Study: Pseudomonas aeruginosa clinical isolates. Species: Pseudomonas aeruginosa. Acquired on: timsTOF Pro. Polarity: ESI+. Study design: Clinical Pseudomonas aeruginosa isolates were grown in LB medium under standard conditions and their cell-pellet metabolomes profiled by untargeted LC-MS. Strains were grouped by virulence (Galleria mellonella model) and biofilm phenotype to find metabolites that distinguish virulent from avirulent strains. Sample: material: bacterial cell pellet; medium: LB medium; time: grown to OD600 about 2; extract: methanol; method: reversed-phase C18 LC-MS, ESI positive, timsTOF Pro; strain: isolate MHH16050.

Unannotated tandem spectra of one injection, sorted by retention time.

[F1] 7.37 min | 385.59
70.73 63%
86.62 17%
127.28 11%
143.20 3%
155.09 33%
169.07 4%
171.04 6%
214.91 100%
215.91 12%
271.92 23%
272.93 5%

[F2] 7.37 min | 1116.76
70.73 42%
84.58 100%
101.46 78%
129.24 31%
167.02 29%
194.90 40%
212.86 34%
225.84 47%
228.91 32%
240.82 34%
615.03 52%
747.31 65%
879.42 54%
880.45 31%

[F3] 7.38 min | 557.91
70.73 70%
86.62 3%
91.53 4%
119.30 5%
120.32 48%
121.32 4%
136.20 34%
137.20 3%
243.87 8%
244.85 100%
245.86 11%
282.93 10%
283.93 3%

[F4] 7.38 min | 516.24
70.73 100%
72.73 23%
84.58 10%
86.62 16%
102.44 6%
127.28 10%
155.09 9%
169.07 11%
196.95 11%
242.87 6%
283.91 16%
415.85 40%
416.86 6%
516.24 14%

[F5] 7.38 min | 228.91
70.73 32%
84.58 4%
125.27 20%
153.12 5%
180.98 100%
181.98 9%

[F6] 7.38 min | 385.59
70.73 65%
86.62 16%
127.28 15%
155.09 29%
169.07 5%
171.04 6%
214.91 100%
215.91 10%
271.92 19%
272.93 3%

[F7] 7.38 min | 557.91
70.73 64%
91.53 3%
119.30 7%
120.32 33%
121.32 4%
136.20 28%
243.87 5%
244.85 100%
245.86 11%
282.93 11%

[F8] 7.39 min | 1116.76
70.73 32%
84.58 100%
101.46 86%
129.24 29%
180.94 38%
194.90 24%
212.86 22%
225.84 27%
228.91 30%
240.82 39%
357.34 29%
615.03 40%
747.31 66%
879.42 48%

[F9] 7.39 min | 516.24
70.73 100%
72.73 16%
86.62 14%
127.28 14%
132.25 7%
155.09 13%
169.07 14%
186.93 9%
196.95 12%
242.88 7%
283.91 22%
415.85 44%
416.86 11%
516.24 20%

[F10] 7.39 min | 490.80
70.73 100%
71.72 4%
86.62 4%
98.48 3%
120.32 22%
130.22 3%
147.13 5%
216.90 23%
217.91 4%
243.87 10%
244.86 53%
244.87 14%
245.86 5%
341.21 9%

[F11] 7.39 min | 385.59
70.73 60%
86.62 15%
127.28 11%
143.20 4%
155.09 31%
169.07 5%
171.04 5%
214.91 100%
215.91 10%
271.92 28%
272.93 3%

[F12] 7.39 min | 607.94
70.73 100%
72.73 18%
116.34 14%
136.20 60%
169.07 17%
196.95 12%
226.86 23%
232.88 18%
260.87 25%
326.11 17%
360.34 14%
442.16 11%
490.80 30%
607.94 27%

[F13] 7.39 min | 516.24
70.73 100%
72.73 23%
84.58 10%
86.62 14%
102.44 9%
127.28 15%
155.09 14%
169.07 15%
196.95 12%
283.91 18%
383.52 10%
415.85 41%
416.86 8%
516.24 20%

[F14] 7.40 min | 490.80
70.73 100%
71.72 3%
84.58 3%
86.62 4%
120.32 24%
130.22 4%
147.13 4%
216.90 25%
217.90 4%
243.87 11%
244.85 50%
245.86 4%
341.21 11%

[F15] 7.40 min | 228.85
70.73 29%
125.27 16%
180.98 100%
181.98 9%

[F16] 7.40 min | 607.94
70.73 100%
72.73 20%
116.34 26%
136.20 63%
169.07 20%
196.95 13%
226.86 21%
232.88 16%
260.87 25%
326.11 15%
360.34 6%
490.80 22%
491.82 6%
607.94 26%

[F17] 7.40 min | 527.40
70.73 85%
84.58 7%
86.62 28%
115.37 4%
130.22 10%
147.13 16%
225.87 3%
226.86 7%
243.87 100%
244.87 11%
314.06 4%

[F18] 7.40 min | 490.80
70.73 100%
71.72 4%
86.62 4%
120.32 21%
147.13 4%
216.90 24%
217.91 4%
243.87 8%
244.86 50%
245.86 5%
341.21 8%

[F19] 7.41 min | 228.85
70.73 38%
84.58 5%
125.27 18%
180.98 100%
181.98 5%

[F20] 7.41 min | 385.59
70.73 77%
86.62 18%
127.28 17%
143.20 4%
155.09 37%
169.07 8%
171.04 9%
214.91 100%
215.91 16%
225.91 3%
271.92 44%
272.93 5%

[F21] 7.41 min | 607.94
70.73 100%
72.73 22%
116.34 27%
136.20 63%
169.07 18%
196.95 9%
226.86 22%
232.88 16%
260.87 29%
326.11 18%
360.34 10%
490.80 23%
491.82 8%
607.94 22%

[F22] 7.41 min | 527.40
70.73 71%
71.72 3%
84.58 8%
86.62 17%
115.37 3%
130.22 10%
147.13 16%
226.86 5%
243.87 100%
244.87 8%

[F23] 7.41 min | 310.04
56.83 12%
61.75 22%
70.73 100%
71.72 4%
84.62 10%
104.42 14%
120.32 9%
129.28 4%
130.25 6%
147.17 6%
243.91 3%

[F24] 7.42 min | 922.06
70.73 95%
86.62 23%
127.28 18%
130.22 10%
147.13 13%
155.09 14%
214.91 61%
215.91 5%
243.87 100%
244.87 10%
271.92 13%
385.59 39%
386.60 6%
527.40 21%

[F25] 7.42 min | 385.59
70.73 79%
71.72 3%
86.62 20%
127.28 17%
143.20 4%
155.09 38%
169.07 6%
171.04 7%
214.91 100%
215.91 15%
225.91 3%
271.92 43%
272.93 5%

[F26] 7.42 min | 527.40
70.73 66%
84.58 6%
86.62 19%
115.37 3%
130.22 9%
147.13 13%
226.86 6%
243.87 100%
244.87 9%

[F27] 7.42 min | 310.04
56.83 15%
61.75 25%
70.73 100%
84.62 14%
103.43 4%
104.42 14%
120.32 11%
129.28 4%
130.25 7%
147.17 9%
243.91 6%

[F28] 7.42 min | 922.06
70.73 97%
86.62 18%
127.28 27%
130.22 11%
147.13 14%
155.09 11%
214.91 72%
243.87 100%
244.87 9%
271.92 10%
385.59 37%
386.60 8%
527.40 17%
528.42 8%

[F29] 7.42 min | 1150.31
70.73 32%
72.73 9%
116.34 13%
136.20 28%
169.07 29%
196.95 15%
226.86 14%
232.88 10%
260.87 9%
326.11 3%
490.80 4%
607.94 100%
608.97 35%
609.99 5%

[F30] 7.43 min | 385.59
70.73 77%
71.72 3%
86.62 18%
127.28 15%
143.20 4%
155.09 33%
169.07 6%
171.04 7%
214.91 100%
215.91 14%
271.92 35%
272.93 4%

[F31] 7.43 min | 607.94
70.73 100%
72.73 25%
116.34 31%
136.20 70%
169.07 24%
196.95 14%
226.86 30%
232.88 25%
244.85 9%
260.87 41%
326.11 20%
360.34 11%
490.80 19%
607.94 20%

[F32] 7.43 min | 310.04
56.83 17%
61.75 24%
70.73 100%
71.72 5%
84.62 14%
104.42 16%
120.32 10%
129.28 4%
130.25 7%
147.17 9%
243.91 4%

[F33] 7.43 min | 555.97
70.73 79%
72.73 9%
86.62 12%
120.32 15%
130.22 7%
136.20 14%
147.13 10%
183.02 8%
210.93 22%
243.87 100%
244.85 52%
244.87 9%
282.93 5%
555.97 10%

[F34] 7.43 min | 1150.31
70.73 29%
72.73 13%
116.34 12%
136.20 30%
137.20 3%
169.07 35%
196.95 18%
226.86 15%
232.88 13%
260.87 10%
490.80 6%
607.94 100%
608.97 34%
609.99 6%

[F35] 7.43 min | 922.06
70.73 95%
71.72 8%
86.62 25%
127.28 31%
147.13 23%
155.09 10%
214.91 58%
215.91 8%
243.87 100%
244.87 12%
271.92 7%
385.59 40%
386.60 7%
527.40 22%

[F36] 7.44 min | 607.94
70.73 100%
72.73 30%
116.34 32%
136.20 72%
169.07 32%
196.95 21%
226.86 55%
232.88 48%
244.85 21%
260.87 92%
326.11 47%
360.34 30%
490.80 21%
607.94 26%

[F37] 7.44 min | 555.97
70.73 68%
72.73 10%
86.62 12%
120.32 11%
130.22 8%
136.20 11%
147.13 10%
183.02 8%
210.93 19%
243.87 100%
244.85 31%
244.87 10%
310.08 4%
555.97 10%

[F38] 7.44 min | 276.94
70.73 100%
71.72 5%
72.73 5%
84.58 13%
86.62 16%
98.48 4%
130.22 6%

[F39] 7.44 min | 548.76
56.83 10%
70.73 100%
84.58 33%
86.62 50%
101.46 11%
102.44 11%
104.42 29%
153.12 10%
159.08 13%
169.99 9%
180.98 12%
188.97 17%
216.91 13%
340.15 19%

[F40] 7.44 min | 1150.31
70.73 37%
72.73 9%
116.34 10%
136.20 32%
169.07 38%
196.95 17%
226.86 13%
232.88 12%
260.87 11%
326.11 5%
490.80 8%
607.94 100%
608.97 33%
609.99 8%

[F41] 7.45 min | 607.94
70.73 100%
72.73 35%
116.34 33%
136.20 71%
169.07 29%
196.95 21%
226.86 57%
232.88 48%
244.85 20%
260.87 88%
326.11 52%
360.34 32%
490.80 23%
607.94 28%

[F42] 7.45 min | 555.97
70.73 61%
72.73 8%
86.62 10%
98.48 5%
120.32 7%
130.22 9%
136.20 7%
147.13 11%
183.02 7%
210.93 20%
243.87 100%
244.85 22%
244.87 10%
555.97 9%

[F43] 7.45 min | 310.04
56.83 19%
61.75 23%
70.73 100%
71.72 3%
84.62 12%
104.42 13%
120.32 9%
129.28 5%
130.25 8%
147.17 8%
243.91 3%

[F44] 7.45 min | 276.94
70.73 100%
71.72 4%
72.73 6%
84.58 14%
86.62 18%
98.48 5%
130.22 4%

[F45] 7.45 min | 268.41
70.73 100%
72.73 11%
82.62 20%
84.58 16%
84.62 12%
86.62 30%
108.42 19%
110.39 26%
124.28 11%
129.28 11%
150.09 10%
178.01 22%
193.00 11%
223.84 14%

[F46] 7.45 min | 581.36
56.83 25%
61.75 23%
70.73 40%
82.62 18%
84.58 17%
86.62 51%
102.44 23%
104.42 26%
127.28 83%
132.26 34%
175.00 100%
202.89 78%
244.82 12%
246.87 14%

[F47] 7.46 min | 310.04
56.83 23%
61.75 23%
70.73 100%
71.72 4%
84.62 15%
104.42 21%
120.32 10%
129.28 6%
130.25 8%
147.17 14%
216.90 6%
243.91 8%

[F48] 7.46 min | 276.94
70.73 100%
71.72 4%
72.73 5%
84.58 11%
86.62 19%
98.48 4%
130.22 6%

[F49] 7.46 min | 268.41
57.83 15%
69.70 14%
70.73 100%
79.64 12%
84.58 16%
84.62 16%
86.62 14%
92.50 13%
103.43 12%
106.37 9%
108.42 31%
110.42 13%
120.32 12%
130.22 12%

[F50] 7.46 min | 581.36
56.83 18%
61.75 25%
70.73 66%
82.62 35%
84.58 26%
86.62 64%
102.44 29%
104.42 32%
127.28 91%
132.26 50%
174.99 99%
202.89 100%
244.82 22%
246.87 24%

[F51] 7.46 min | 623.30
56.83 14%
70.73 100%
71.72 7%
84.62 14%
104.42 31%
120.32 35%
130.25 17%
200.91 10%
225.91 6%
243.91 39%
341.21 17%
376.44 10%
391.63 9%
623.30 42%

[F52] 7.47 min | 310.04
56.83 26%
61.75 30%
70.73 100%
71.72 5%
84.62 17%
104.42 32%
120.32 13%
129.28 9%
130.25 10%
147.17 18%
216.90 7%
243.91 11%

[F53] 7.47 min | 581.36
56.83 25%
61.75 18%
70.73 62%
82.62 23%
84.58 27%
86.62 44%
102.44 22%
104.42 19%
127.28 75%
132.26 38%
174.99 100%
202.89 80%
244.82 19%
448.15 13%

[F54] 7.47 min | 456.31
56.83 7%
70.73 100%
71.72 6%
72.72 28%
84.58 66%
86.62 6%
102.44 67%
118.34 13%
180.98 43%
182.98 31%
208.88 36%
210.89 6%
228.87 41%
338.14 8%

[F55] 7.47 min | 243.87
55.84 11%
70.73 100%
72.72 12%
84.59 12%
84.62 26%
86.62 64%
103.43 14%
120.32 83%
126.25 11%
130.22 16%
157.59 12%
203.90 11%
216.90 13%
227.87 11%

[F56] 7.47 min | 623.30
56.83 11%
70.73 100%
84.62 12%
104.42 22%
120.32 28%
129.28 6%
130.25 9%
147.17 10%
200.91 9%
225.91 6%
243.91 42%
341.21 14%
391.63 7%
623.30 42%

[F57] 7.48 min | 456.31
70.73 91%
72.73 29%
84.58 68%
102.44 100%
103.44 7%
118.34 20%
180.98 73%
181.98 9%
182.98 36%
183.98 6%
208.88 46%
228.87 67%
246.87 7%
338.14 8%

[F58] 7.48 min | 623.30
70.73 100%
84.62 13%
98.48 8%
104.42 25%
120.32 35%
130.25 6%
147.17 7%
228.85 9%
243.91 46%
341.21 13%
376.44 7%
391.63 10%
489.84 6%
623.30 51%

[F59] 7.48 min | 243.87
57.84 12%
65.74 6%
68.73 12%
70.73 100%
84.58 28%
86.62 24%
100.96 19%
115.86 8%
120.32 34%
130.22 7%
147.13 14%
149.13 6%
215.87 7%
227.85 7%

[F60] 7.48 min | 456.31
70.73 65%
72.73 20%
84.58 40%
102.44 100%
118.34 19%
180.98 68%
181.98 7%
182.98 40%
208.88 63%
209.88 6%
228.87 77%
229.87 8%
246.87 8%
338.14 7%

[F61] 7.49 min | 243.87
68.69 7%
70.73 100%
84.58 27%
84.62 8%
85.58 10%
86.62 12%
91.53 11%
98.48 13%
103.43 16%
120.32 12%
126.25 12%
131.21 9%
163.04 9%
227.86 15%

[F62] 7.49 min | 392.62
70.73 100%
71.72 4%
72.73 5%
84.58 6%
84.62 12%
86.62 16%
147.13 6%
183.02 11%
210.93 6%
243.87 6%
278.91 39%
279.91 7%

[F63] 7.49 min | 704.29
70.73 100%
72.73 9%
86.62 11%
143.20 7%
171.04 7%
183.02 24%
210.93 15%
216.89 33%
267.92 9%
294.00 7%
312.07 42%
318.07 14%
483.76 10%
530.49 27%

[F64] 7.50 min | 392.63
70.73 100%
71.72 6%
72.73 4%
84.58 3%
84.62 8%
86.62 17%
110.39 3%
120.32 3%
136.20 4%
183.02 4%
210.93 4%
243.87 5%
278.91 29%
279.91 6%

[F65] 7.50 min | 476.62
70.73 100%
72.72 33%
84.62 6%
86.62 19%
116.34 24%
136.20 43%
169.07 21%
196.95 37%
232.88 16%
260.87 25%
278.91 7%
376.46 8%
378.41 6%
476.62 6%

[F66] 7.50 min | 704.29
70.73 100%
72.73 12%
86.62 13%
143.20 11%
171.04 11%
183.02 34%
210.93 25%
216.89 68%
267.92 16%
293.99 15%
312.07 59%
318.07 25%
483.76 18%
530.49 42%

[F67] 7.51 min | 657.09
70.73 100%
84.58 17%
86.62 13%
101.46 8%
180.98 9%
207.90 9%
216.89 13%
225.87 7%
314.06 63%
315.06 9%
339.21 14%
638.66 17%
639.68 8%
657.09 13%

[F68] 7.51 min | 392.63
70.73 100%
71.72 8%
72.73 6%
84.58 10%
84.62 9%
86.62 22%
120.32 4%
147.13 4%
165.01 4%
183.02 11%
210.93 7%
243.87 4%
278.91 47%
279.91 7%

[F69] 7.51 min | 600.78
70.73 70%
84.58 55%
86.62 11%
101.46 24%
102.44 7%
129.24 5%
132.26 8%
167.02 6%
180.98 7%
183.02 5%
208.88 6%
228.91 100%
229.91 11%
369.35 7%

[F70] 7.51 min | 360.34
70.73 100%
72.73 9%
84.58 9%
86.62 13%
116.34 8%
120.32 16%
169.01 29%
196.89 7%
210.93 5%
214.85 9%
216.90 15%
242.88 4%
246.85 22%
247.85 5%

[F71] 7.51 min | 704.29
70.73 100%
72.73 13%
143.20 11%
171.04 11%
183.02 30%
210.93 32%
216.89 70%
267.92 17%
294.00 14%
312.07 68%
313.08 14%
318.07 29%
483.76 13%
530.49 39%

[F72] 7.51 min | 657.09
70.73 100%
84.58 12%
86.62 19%
101.46 6%
180.00 7%
180.98 10%
207.90 7%
216.89 12%
225.87 6%
314.06 46%
315.06 9%
339.21 9%
638.66 17%
657.09 15%

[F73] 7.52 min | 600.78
56.83 4%
70.73 61%
84.58 51%
86.62 6%
101.46 28%
102.44 7%
180.98 5%
183.02 9%
208.88 5%
228.91 100%
229.91 9%
240.83 6%
257.85 6%
369.35 10%

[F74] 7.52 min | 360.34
70.73 100%
72.72 4%
84.58 7%
86.62 9%
116.34 8%
120.32 11%
143.20 6%
169.01 24%
170.01 4%
183.02 5%
196.89 6%
214.85 5%
216.90 17%
246.85 12%

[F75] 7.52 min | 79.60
47.85 11%
62.75 3%
63.71 8%
64.71 100%
79.60 36%

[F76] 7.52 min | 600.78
70.73 28%
84.58 22%
86.62 5%
101.46 20%
102.44 3%
132.26 6%
183.02 5%
208.88 4%
228.91 100%
229.91 10%
240.82 6%
369.36 5%

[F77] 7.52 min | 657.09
70.73 100%
71.72 8%
83.61 11%
84.58 22%
86.62 29%
180.98 12%
207.90 9%
216.89 17%
225.87 9%
314.06 53%
315.06 9%
339.21 12%
638.66 16%
657.09 12%

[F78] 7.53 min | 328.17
55.84 9%
70.73 100%
72.73 61%
83.61 5%
84.58 30%
84.62 5%
86.62 19%
118.34 21%
169.07 23%
170.07 3%
182.98 30%
183.98 5%
196.95 5%
228.91 11%

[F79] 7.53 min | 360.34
70.73 100%
71.72 5%
84.58 5%
86.62 15%
116.34 15%
120.32 13%
143.20 5%
144.15 4%
169.01 15%
216.90 23%
217.91 6%
244.87 6%
246.85 16%
262.89 4%

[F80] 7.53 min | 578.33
70.73 100%
72.73 9%
84.58 8%
86.62 12%
120.32 26%
136.20 14%
183.02 7%
216.90 19%
225.87 9%
244.87 16%
331.13 12%
428.99 18%
578.33 7%
578.36 7%

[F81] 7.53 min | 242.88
56.83 7%
70.73 6%
84.58 100%
85.58 5%
86.62 97%
120.32 4%
129.24 4%
132.26 50%
133.25 4%
196.95 9%

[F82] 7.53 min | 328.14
55.85 11%
56.83 6%
70.73 100%
71.72 5%
72.73 96%
73.72 5%
84.58 29%
86.62 14%
118.34 36%
138.20 7%
169.07 28%
182.98 41%
196.95 7%
228.91 8%

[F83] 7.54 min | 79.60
47.85 9%
49.81 8%
61.75 7%
62.75 13%
63.71 4%
64.71 100%
79.60 33%

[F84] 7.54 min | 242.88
56.83 6%
84.58 100%
86.62 92%
132.26 45%
196.95 11%

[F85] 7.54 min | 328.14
55.84 7%
70.73 100%
71.72 6%
72.73 96%
84.58 39%
86.62 14%
118.34 46%
155.13 4%
169.07 26%
182.98 52%
183.98 6%
216.92 5%
228.91 6%
230.92 4%

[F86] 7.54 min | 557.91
70.73 100%
72.72 9%
86.62 9%
120.32 43%
130.22 7%
136.20 38%
147.13 7%
183.02 4%
210.93 11%
243.87 53%
244.86 87%
245.86 10%
282.93 8%
555.97 7%

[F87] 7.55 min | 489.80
70.73 100%
72.73 5%
84.58 12%
86.62 22%
98.48 6%
120.32 29%
130.22 6%
147.13 6%
196.95 5%
216.90 29%
243.87 16%
244.85 20%
244.87 21%
341.21 14%

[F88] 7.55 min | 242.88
84.58 85%
86.62 100%
87.61 7%
132.26 48%
133.25 3%
196.95 14%

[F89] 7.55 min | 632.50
70.73 100%
72.73 23%
84.58 10%
86.62 18%
102.44 7%
127.28 30%
141.20 12%
155.09 18%
185.98 20%
213.89 11%
242.88 7%
283.91 28%
415.85 71%
416.86 22%

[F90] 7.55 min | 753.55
56.83 7%
70.73 100%
84.58 16%
84.62 9%
86.62 5%
129.28 6%
167.03 20%
194.90 13%
216.90 16%
243.91 30%
489.84 6%
687.82 31%
688.85 15%
753.55 73%

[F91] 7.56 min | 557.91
70.73 100%
72.73 7%
84.58 6%
86.62 13%
120.32 37%
136.20 25%
147.13 6%
183.02 7%
210.93 13%
243.87 48%
244.86 89%
245.86 7%
282.93 9%
555.97 6%
